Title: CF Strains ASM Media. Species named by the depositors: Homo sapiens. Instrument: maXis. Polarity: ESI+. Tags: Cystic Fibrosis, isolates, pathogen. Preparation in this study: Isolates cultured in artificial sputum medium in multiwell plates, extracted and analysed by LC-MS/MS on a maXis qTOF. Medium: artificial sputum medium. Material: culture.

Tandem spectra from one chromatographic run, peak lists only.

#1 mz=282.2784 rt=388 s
90.0261=12
101.9257=13
120.0405=13
154.0195=11
154.0640=15
159.0666=100
159.0960=20
160.0706=12
167.0770=13
171.0653=13
172.0742=41
175.0609=19
178.0618=14
180.9757=12
183.0634=20
184.0748=35
185.0801=18
186.0885=32
189.0764=12
196.0804=23
198.0891=54
200.1055=24
200.1374=14
210.0956=12
212.0711=12
212.1018=13
225.1126=12
236.1772=12

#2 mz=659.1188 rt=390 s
58.0706=9
87.0558=8
107.0852=8
117.0645=10
153.0934=8
177.1109=8
197.0436=21
209.1290=8
210.0498=9
272.0324=9
281.1366=100
282.1376=22
294.0170=10
320.9915=11
324.0652=9
324.1547=9
333.9882=19
335.9953=9
362.0645=8
369.1901=8
378.9827=8
388.3313=9
417.8402=9
434.9234=9
480.0256=8
513.1078=10
546.0849=8
659.1169=14

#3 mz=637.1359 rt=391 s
175.0630=15
176.0674=9
251.9737=7
259.1471=8
260.1638=82
261.1654=17
276.9307=28
289.0103=9
293.0058=7
293.2130=8
294.9400=42
295.9452=7
296.9453=12
307.0265=7
320.9965=12
322.0009=11
333.9932=23
378.9766=7
459.1027=18
492.1198=9
534.1037=16
536.0875=100
537.0934=40
538.0959=14
539.0975=8
559.1544=9
560.1545=8
637.1357=10

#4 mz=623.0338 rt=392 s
123.0121=9
191.0634=8
228.9050=9
276.1676=8
289.9372=8
299.2275=9
314.2087=17
349.0379=8
351.9583=18
353.9522=13
367.0336=20
393.9717=8
396.9691=8
410.0447=15
413.9760=13
415.9734=13
455.9907=33
457.9822=8
475.9930=17
477.9882=29
478.0345=8
494.1606=8
514.8232=8
523.0833=9
540.0072=100
558.0167=31
559.0220=9
623.0303=75

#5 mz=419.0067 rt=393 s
109.0981=10
115.0748=10
115.9507=11
130.9455=10
146.0572=11
155.9747=9
157.9322=9
189.9220=10
191.9757=18
209.9827=10
276.9403=14
280.0145=10
287.0088=14
289.0087=68
290.0123=15
291.0112=13
292.0023=9
301.0128=11
305.0254=10
307.0178=37
308.0150=11
318.9996=25
320.9992=100
322.0026=21
322.9907=18
332.9792=14
333.9897=23
335.9890=10

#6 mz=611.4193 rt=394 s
115.0321=4
127.9307=4
143.0154=4
172.0781=6
185.0876=4
191.8555=5
208.9589=5
222.0782=4
249.1729=4
252.9210=5
295.1835=5
296.2007=4
297.2006=5
297.2705=4
298.2175=100
299.2207=19
300.1896=4
300.8112=4
301.1699=4
308.2487=4
312.2037=5
314.2113=87
315.2139=18
316.3141=5
364.2029=4
367.0309=4
369.0371=8
551.2400=4

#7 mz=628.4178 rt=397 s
95.0842=5
239.0422=6
251.0561=8
257.0476=5
296.2091=5
296.9417=6
312.1947=8
313.2109=8
314.2099=100
315.2115=27
322.2746=6
336.1895=5
349.0271=5
357.1397=5
367.0394=5
369.0449=5
372.1597=6
378.0502=6
433.1091=6
437.1978=8
438.1751=7
510.3541=5
521.1866=6
537.0899=5
544.9667=10
581.1893=5
592.2010=6
611.1783=6

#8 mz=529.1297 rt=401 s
97.1012=6
134.0576=11
137.0258=7
137.1340=5
146.0555=6
168.0085=6
172.0764=11
173.0733=6
175.0602=44
188.0638=6
201.1146=10
202.1534=8
218.1970=7
223.0453=7
244.1692=100
244.2096=6
245.1727=18
245.2257=6
246.9127=6
259.1538=6
260.1583=7
278.8417=5
286.2092=5
296.0485=6
303.8810=7
321.1374=6
394.1642=59
395.1649=24

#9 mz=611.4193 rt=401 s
118.0020=10
177.1136=15
203.0956=13
231.1211=13
245.2039=14
246.1418=13
281.1269=11
284.1179=11
295.2195=10
296.1990=20
298.2180=100
298.2759=11
299.0111=11
299.2202=30
310.2171=11
314.2122=72
315.2117=19
339.7015=14
341.2458=13
342.9408=11
372.2213=11
375.0225=10
376.2592=12
382.9246=11
397.1080=10
467.0269=11
598.9885=10
609.3176=11

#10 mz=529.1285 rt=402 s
132.0443=13
151.0024=16
175.0641=31
176.0641=12
177.1875=13
186.1141=17
188.0679=14
189.0792=11
200.1009=13
214.1198=14
230.1568=17
240.1315=12
243.9043=11
244.1693=100
245.1687=21
248.9377=11
258.1429=16
286.1788=11
306.1235=11
317.1988=14
324.9531=11
333.2037=13
342.8522=11
376.2899=13
394.1669=66
395.1638=18
396.1712=15
444.2297=12

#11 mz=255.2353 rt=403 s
90.0431=13
119.0841=11
125.8951=14
130.0349=12
130.0598=6
133.1040=16
137.0897=7
140.0498=9
142.0661=11
146.0576=12
147.0673=12
158.0596=8
159.0634=12
170.0683=10
174.0529=23
175.0568=20
184.0668=13
186.0537=100
188.0687=12
200.0686=7
202.0840=16
216.9156=8

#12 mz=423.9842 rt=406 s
121.0750=14
125.9820=12
147.0612=14
154.9930=17
159.9295=13
169.9749=14
187.9877=13
193.8098=16
209.9876=23
210.9030=12
219.9504=12
242.9799=14
248.0570=16
273.9896=13
275.9840=13
289.0044=100
291.9919=13
301.0215=15
307.0211=38
308.0259=13
309.0298=13
320.9973=50
330.0360=13
333.9918=20
334.7088=14
336.1893=14
394.3631=13
400.0483=12

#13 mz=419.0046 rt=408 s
80.9457=15
110.9079=14
116.9053=15
146.0626=14
201.9655=25
209.9849=24
211.9437=17
233.0379=14
249.0129=14
267.9818=14
268.9850=14
273.9824=14
282.9460=14
287.0110=28
288.0009=14
289.0066=100
290.0152=22
292.9979=27
294.9372=18
307.0186=23
318.9784=14
320.0231=13
320.9987=77
321.9998=34
332.9826=16
333.9875=27
335.9853=17
361.9001=14

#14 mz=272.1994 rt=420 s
81.0674=17
102.9296=18
107.0851=18
119.0624=18
130.0621=28
146.0599=50
147.0445=18
149.0060=18
158.0627=18
159.0665=94
159.9949=18
160.0754=18
168.0820=18
172.0737=88
174.0546=32
175.0620=92
184.0745=65
185.0801=26
186.0522=26
186.0892=26
198.0903=19
199.0602=34
200.0685=41
214.0832=29
228.0965=31
232.1436=25
270.1855=43
272.1994=100

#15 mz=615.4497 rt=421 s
175.1246=6
233.2081=5
248.7714=5
263.1874=5
265.7413=5
297.8161=6
298.2167=43
298.2931=6
299.2191=15
300.2324=100
300.2809=5
301.2348=24
302.2435=7
313.2249=5
316.2264=100
317.2274=29
318.1982=5
318.2282=11
318.3968=7
319.2242=35
320.2081=6
320.2183=5
325.1396=5
366.1598=5
505.2434=5
552.4408=5
580.4136=6
588.9407=5

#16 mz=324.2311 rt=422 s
79.0504=14
109.0940=18
132.0466=11
144.0420=11
150.0342=12
156.0443=12
158.0557=24
159.0665=100
160.0723=21
171.1017=12
172.0748=65
173.0810=20
178.0424=24
183.0639=32
184.0737=74
184.9498=14
185.0783=49
186.0916=20
196.0751=32
198.0898=80
199.0983=39
199.1378=13
210.0905=85
211.0961=62
227.1251=19
233.1503=14
322.2169=16
324.2338=67

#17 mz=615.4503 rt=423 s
133.0857=7
139.8500=7
203.0446=8
218.1206=10
239.9406=7
287.7481=9
297.8297=9
298.2156=47
300.2312=93
301.1305=7
301.2329=41
310.2345=8
315.8761=7
316.0669=7
316.2247=100
317.2331=31
317.3829=13
318.2349=9
319.2213=13
320.1228=8
333.1494=9
338.2119=8
358.1210=9
397.2267=8
421.2251=8
435.9478=7
441.0053=7
484.1368=7

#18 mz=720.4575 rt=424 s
107.0953=7
109.1043=8
133.0925=6
146.0241=6
146.9736=6
184.0748=7
199.0589=7
211.0995=7
288.2809=6
321.1402=21
324.2279=14
325.2408=7
334.1986=6
337.3969=7
345.2291=7
403.8426=6
421.1703=6
421.2324=100
421.9784=6
422.2367=31
423.2366=13
497.0636=6
575.5142=8
576.5042=10
577.5131=7
577.5713=9
578.5207=16
578.5789=7

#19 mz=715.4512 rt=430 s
123.1179=6
184.0760=5
203.0472=6
204.0427=5
211.0301=6
219.2022=5
221.0751=4
265.2486=5
282.2809=8
288.1695=5
316.2249=10
317.2105=13
319.2731=5
321.1435=11
323.0707=4
355.0725=4
413.1959=4
421.2329=100
422.2363=14
423.2328=8
423.2819=5
453.2704=5
475.2070=5
546.3875=6
577.5180=7
650.3701=5
657.4614=7
658.4353=6

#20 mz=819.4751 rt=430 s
144.0633=11
149.1345=9
155.0697=10
184.0719=100
185.0687=12
196.9999=13
222.8847=10
230.1156=10
306.1685=12
308.2835=12
321.1513=9
321.2047=16
331.8949=12
339.8734=10
421.2298=87
421.3007=12
422.2366=44
424.2600=11
437.2018=14
485.1473=10
493.2416=10
517.0988=10
521.1615=12
632.5627=9
633.5781=18
636.0322=10
675.3913=12
677.6249=15

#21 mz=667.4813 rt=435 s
92.1205=12
121.0991=10
168.0187=11
172.7855=10
184.8767=11
221.1401=15
286.1820=12
287.1850=15
288.2033=10
308.7724=10
315.1943=11
320.9982=12
324.2270=37
325.0389=11
325.2314=21
326.2464=100
326.2974=16
327.2505=22
332.0579=16
342.2399=68
343.2481=14
365.2166=10
365.9806=13
371.1594=14
415.1905=11
507.2197=10
524.4910=11
649.2605=10

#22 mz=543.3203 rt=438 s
88.0416=9
159.0685=11
164.1173=10
175.0744=12
184.0777=13
204.9298=11
206.0412=15
217.0738=11
220.2131=11
242.2821=15
245.1105=9
250.9775=10
260.1614=10
263.1938=11
268.1687=100
269.1743=15
271.1478=9
274.1808=10
284.1637=16
294.0066=13
301.1430=14
304.2414=9
337.2183=11
343.1174=10
353.1800=10
421.3705=11
525.3240=11
526.3064=12

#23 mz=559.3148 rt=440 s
95.0822=9
158.0594=11
159.0607=10
172.0739=12
173.0789=17
173.9868=9
185.0712=10
186.0515=9
205.7898=10
212.1027=10
214.0820=10
233.2319=10
258.1480=14
266.1499=26
267.1620=12
268.1677=22
276.1596=17
277.1714=10
279.0036=10
279.8379=11
280.9263=11
284.1639=100
285.1668=29
286.1721=24
290.1704=9
301.1379=10
372.2628=12
544.5532=9

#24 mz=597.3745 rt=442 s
87.0409=3
95.0862=3
135.0837=4
182.1140=4
198.1149=3
201.9243=4
203.0615=3
227.1310=4
245.0792=3
298.2193=3
301.1411=19
301.1942=4
302.1412=3
306.1652=3
317.1102=3
317.2057=7
319.2233=100
320.0587=3
320.2242=12
320.2634=3
320.8878=3
321.2321=7
356.9856=3
359.2503=4
375.1877=4
487.9801=3
578.2409=4
595.3810=19

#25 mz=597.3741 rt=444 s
100.0915=8
142.9417=8
163.1076=9
177.1054=9
214.0876=7
239.1096=10
241.1057=7
242.2893=7
266.1883=13
269.8560=8
272.3075=7
288.1909=9
301.1364=44
302.1443=15
319.2237=100
320.2244=44
322.3707=7
323.9967=8
350.1005=9
354.1703=7
364.3166=7
390.0287=7
394.2051=9
417.1612=8
482.0958=8
491.4991=10
499.2462=7
595.3851=26

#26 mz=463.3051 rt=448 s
109.1002=10
110.0637=8
111.0377=12
127.0352=16
130.9956=6
145.0984=10
162.0559=6
186.0816=9
189.1639=7
219.1346=11
243.0045=9
252.0651=10
258.9475=9
260.9089=9
271.1608=6
307.1713=8
308.1162=8
310.1224=7
314.1119=10
320.3291=8
324.1544=6
341.2015=13
352.1421=7
378.1933=7
391.2941=7
407.2414=7
440.2165=7
463.3006=100

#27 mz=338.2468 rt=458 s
79.0592=31
110.9184=25
120.0623=25
125.0222=26
128.0365=34
134.9359=26
146.0578=28
157.9072=26
158.0551=24
159.0681=87
166.1174=30
168.0754=28
172.0749=100
172.0973=33
173.0803=25
175.0559=28
181.0880=23
184.0724=50
185.0751=45
186.0895=59
188.0711=25
196.0755=59
198.0927=70
200.1072=62
214.1198=22
228.1491=32
256.1306=26
338.2480=55

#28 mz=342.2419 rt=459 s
52.9269=13
106.0688=13
120.0405=13
146.0583=20
155.0698=14
158.0579=32
159.0665=70
160.0718=30
162.0534=25
172.0735=61
173.0801=17
184.0728=40
184.1154=13
185.0813=19
186.0876=25
188.0704=23
189.1229=16
198.0929=22
199.0919=14
205.0539=16
240.1360=17
243.1536=16
254.1542=17
255.1585=15
282.1809=13
340.2628=100
340.3355=23
342.2392=76

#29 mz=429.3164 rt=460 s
108.0851=15
131.0706=11
133.1017=9
148.0490=12
169.0820=9
175.0601=10
184.0722=8
187.0699=17
198.0897=10
201.0468=11
202.0854=12
217.1030=14
223.9456=8
227.0981=9
268.2682=11
276.1625=10
289.0240=9
295.9116=12
296.1646=8
304.2101=11
309.2828=12
310.1854=9
331.9602=15
335.9781=9
359.2353=9
371.1656=10
410.3018=12
429.3146=100

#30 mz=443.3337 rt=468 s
93.9769=9
133.1042=8
159.0887=13
164.9283=8
167.0669=9
175.0640=11
227.8748=9
231.9379=9
270.1995=12
270.9385=8
279.1540=9
280.0714=10
285.2673=10
300.2982=9
301.2808=9
326.2160=12
329.1884=11
340.3229=13
341.3269=9
346.9875=9
370.1993=9
385.1141=8
422.2077=9
429.2213=10
440.4119=9
441.3146=8
441.4190=9
443.3342=100

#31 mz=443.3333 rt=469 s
84.0751=6
102.0898=12
153.0959=5
162.9455=5
169.0822=5
173.0184=6
184.0751=6
188.0939=6
195.1659=6
204.0431=6
209.1662=6
245.9891=6
259.9693=6
263.0876=6
275.0738=6
283.2628=5
284.2773=5
289.2137=6
298.9597=5
305.8700=5
328.2594=5
340.3188=13
341.0037=5
341.3220=7
359.2093=6
378.3136=6
440.4048=5
443.3330=100

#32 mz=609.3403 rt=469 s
142.9681=5
160.1234=7
183.0194=8
189.1614=6
207.0641=5
209.1001=6
217.1679=8
226.1497=7
286.1825=5
321.2409=8
327.1502=9
341.2533=7
346.9505=7
351.2478=9
378.1860=5
394.7192=6
402.2708=5
435.2387=5
435.4254=8
460.2941=6
463.2159=7
487.1424=6
511.3972=5
529.1938=6
529.3402=6
555.3090=5
601.7408=6
609.3404=100

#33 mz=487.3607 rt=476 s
107.0832=9
175.0562=7
185.0717=10
197.0534=7
204.0204=9
209.1203=8
235.1033=8
267.1173=7
270.1506=7
283.2576=6
293.1725=6
319.1956=10
335.1156=6
336.3941=10
346.1331=10
377.1508=7
410.4012=6
415.2601=6
437.1237=7
448.0007=8
464.0121=8
484.4349=6
487.3612=100

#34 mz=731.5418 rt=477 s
123.0828=8
129.0983=8
184.0714=46
198.8630=8
207.1872=8
231.0730=10
240.2520=10
258.1488=8
276.9431=8
283.2643=9
290.0291=7
314.2040=7
320.9169=11
320.9969=8
337.2793=16
376.2904=9
377.2231=9
377.2665=100
378.1436=9
378.2711=35
386.1956=8
394.2258=8
396.0396=8
411.2353=9
423.0374=8
437.1860=9
589.5190=9
591.5386=11

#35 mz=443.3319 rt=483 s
69.9417=16
95.0842=12
103.0970=11
105.0642=11
111.0356=15
123.0385=13
123.1201=14
149.0908=12
154.0589=11
168.0097=13
171.0314=12
182.9491=14
188.0636=15
199.0925=11
213.1608=12
244.1619=10
251.9766=13
294.1802=11
319.2553=11
322.3172=13
355.2149=14
368.3307=13
373.3301=11
398.2611=11
399.2337=15
405.2058=13
441.3640=10
443.3336=100

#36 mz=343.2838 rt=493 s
79.0522=17
80.0238=16
81.0657=20
93.0752=19
135.1162=18
146.0555=18
159.0711=20
162.0686=16
163.0825=26
168.1426=14
177.1586=16
184.0741=19
211.1141=15
224.1719=14
231.0607=14
233.2155=17
253.1869=13
253.2154=16
264.2721=13
271.1937=13
285.1913=15
310.1786=16
326.2841=16
327.2688=16
340.2639=17
341.1912=15
341.2641=19
343.2816=100

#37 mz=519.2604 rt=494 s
111.1007=9
159.1162=7
159.9674=6
182.1624=9
188.1183=7
205.0807=9
211.0650=9
225.0866=5
251.0469=6
252.0432=6
255.0661=8
260.1647=9
284.1648=14
304.8382=7
308.1060=5
309.0418=6
309.1082=5
356.0026=6
357.0010=5
363.1730=7
364.1731=15
365.1983=8
397.2151=6
406.3837=8
419.2410=7
471.3199=6
517.3665=6
519.2592=100

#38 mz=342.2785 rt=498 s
109.1107=10
123.1137=7
124.9981=10
130.0645=6
149.9686=10
159.0673=26
163.1385=6
164.9283=8
170.0945=9
172.0768=9
173.0812=10
175.0585=11
184.0740=9
186.1035=7
187.0648=8
199.0985=9
200.1039=8
215.1248=8
219.0908=6
226.2155=7
233.2264=12
240.7359=11
253.8296=9
265.2621=6
270.7979=10
324.1620=7
340.2296=7
342.2790=100

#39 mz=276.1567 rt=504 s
102.0440=15
110.0532=14
120.0557=18
124.0349=14
129.0551=15
133.0558=13
146.0572=48
147.0950=15
154.0466=14
158.0570=22
161.0854=12
162.0532=13
175.0608=100
175.0926=13
176.0741=14
177.0683=13
182.0656=13
188.0692=12
189.0726=13
200.0683=13
201.0805=16
214.0860=14
228.1025=17
230.1246=12
230.7885=15
244.1370=13
274.1422=14
274.1788=28

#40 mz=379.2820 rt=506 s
97.0640=31
100.8947=26
135.8334=26
139.0026=29
159.0689=96
160.0759=24
171.8489=30
172.0743=100
173.0792=33
174.0553=27
178.8613=20
184.0786=49
185.0765=22
186.0915=33
199.0983=20
228.1749=24
232.0014=21
235.0147=21
242.1473=29
273.0267=29
282.1954=22
285.1978=26
300.2369=21
310.2155=31
326.2338=32
332.9971=31
338.2458=49
377.2971=21

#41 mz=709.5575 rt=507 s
98.9810=3
184.0734=11
194.0980=4
212.0886=3
218.8111=3
220.1895=4
239.0853=3
242.1968=3
277.1711=4
318.2335=3
319.2605=3
333.9904=4
338.9838=3
349.2737=5
352.0565=4
353.2650=100
354.2687=19
354.7471=4
376.2784=3
379.2821=80
379.3823=3
379.9933=4
380.2865=36
381.2893=7
381.7623=4
430.3049=3
595.0687=3
706.3853=4

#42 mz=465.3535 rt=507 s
56.0315=17
100.1135=14
109.0961=13
111.1090=18
112.0624=16
177.1188=11
184.9472=17
184.9742=14
185.9569=13
186.0925=16
194.1229=13
199.0703=14
208.0750=14
227.0832=11
248.0945=12
292.2335=14
293.1007=11
311.2959=34
328.3206=16
349.3352=13
353.2405=19
354.2256=15
368.3535=37
369.3657=19
389.2993=11
459.9569=11
463.6863=12
465.3533=100

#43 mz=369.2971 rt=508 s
61.9964=14
111.0462=13
124.9934=14
130.0668=13
152.9164=15
159.0675=71
160.0692=24
170.0970=14
172.0735=100
173.0775=19
174.0528=13
185.0744=15
186.0890=22
199.0984=12
214.1491=13
241.9001=13
243.1631=14
244.1685=15
256.1699=24
273.8980=13
285.1946=13
296.1939=13
299.2209=14
310.1402=14
324.3257=19
325.3288=18
367.2808=16
369.2936=57

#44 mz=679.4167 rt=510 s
141.9949=3
168.0057=3
172.1067=3
216.0613=3
267.1205=5
283.2603=3
321.2474=4
324.1867=7
325.2826=3
340.2215=4
348.2544=3
379.2827=3
380.2778=3
380.3046=3
388.2562=3
416.1759=6
434.2555=3
436.6740=3
495.2679=4
530.3065=3
537.4955=6
551.3257=8
552.3515=4
607.3893=5
608.8163=3
663.4435=3
677.3995=5
679.4169=100

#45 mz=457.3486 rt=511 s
93.0693=10
97.0971=9
124.9999=10
185.1146=9
189.0325=9
192.1005=12
210.1271=10
256.2577=9
261.0629=12
277.2155=22
283.1533=12
287.1815=16
291.2247=16
314.2030=16
339.2908=10
341.1902=10
353.1945=12
369.9385=9
378.3090=11
383.3443=13
392.3445=11
409.3660=11
411.3633=13
413.3696=13
433.1833=11
444.2837=15
454.4010=13
457.3501=100

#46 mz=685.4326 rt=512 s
151.1490=11
156.0765=10
211.0938=13
211.1458=12
265.1679=12
269.0275=13
284.1780=10
321.2441=10
325.2093=11
329.2458=11
333.1602=10
353.2667=33
354.2631=14
357.1360=12
357.2337=10
395.7977=10
433.1795=13
458.2870=13
467.2716=13
514.2687=11
553.3220=10
570.3997=14
577.6676=12
613.4412=11
628.3654=11
634.1390=12
664.4686=12
685.4314=100

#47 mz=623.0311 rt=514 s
125.9933=20
137.1038=10
170.9667=11
179.1459=14
186.9653=14
259.2101=11
264.7830=10
268.1643=11
294.9415=11
331.9556=11
341.0668=12
373.9724=16
393.9717=34
413.9739=26
415.9710=25
439.4749=10
455.7758=13
455.9937=12
456.9861=15
475.9940=13
477.9906=35
479.0201=11
540.0068=97
540.1030=10
541.0134=14
558.0131=24
621.4289=11
623.0312=100

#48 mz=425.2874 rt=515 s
108.9592=5
111.1167=7
119.0864=5
120.0428=5
120.0815=6
123.1644=5
125.0955=5
130.0804=5
133.1019=5
147.0615=4
165.8844=5
175.0719=4
178.9916=6
190.1030=4
192.9559=5
203.1439=6
261.1661=4
274.1744=7
276.9330=5
279.2303=5
289.0102=7
301.1359=4
320.9941=4
326.3129=5
343.0476=4
377.1158=4
378.9750=4
425.2873=100

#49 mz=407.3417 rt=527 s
121.0817=12
124.9963=33
136.9872=9
139.0072=12
142.9940=11
143.0154=13
159.1160=13
163.0138=11
171.0002=9
174.0369=11
182.0808=11
183.9778=10
184.0729=11
185.0065=21
192.9778=12
193.1380=9
195.0906=10
209.0739=13
213.0507=10
215.9505=11
223.0392=11
264.2717=17
264.3080=10
265.2685=20
271.7011=10
308.0883=12
405.3447=11
407.3392=100

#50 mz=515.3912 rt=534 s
119.0472=14
132.0990=15
138.1203=14
149.0569=10
163.1102=15
192.0868=13
202.1588=13
205.1204=12
209.0854=12
219.1816=15
220.1716=11
234.2381=14
235.2523=12
236.1644=13
239.2358=10
256.2682=21
275.2580=13
283.2621=14
289.1557=11
307.1050=13
370.2943=14
432.4018=10
436.9442=14
459.3555=11
488.3929=12
512.3768=10
513.3738=10
515.3912=100

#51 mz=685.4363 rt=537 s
124.0882=5
129.1026=6
168.0754=6
171.0003=6
171.0601=5
184.0710=21
207.0582=6
219.1346=8
236.0305=7
242.2864=6
243.2838=8
250.1703=10
301.2132=11
307.0006=7
322.1854=7
329.8882=6
339.2600=6
353.2753=5
381.2768=6
391.1644=6
399.1743=6
411.3112=7
439.2953=5
533.2205=6
552.3482=7
553.2257=6
607.4247=6
685.4357=100
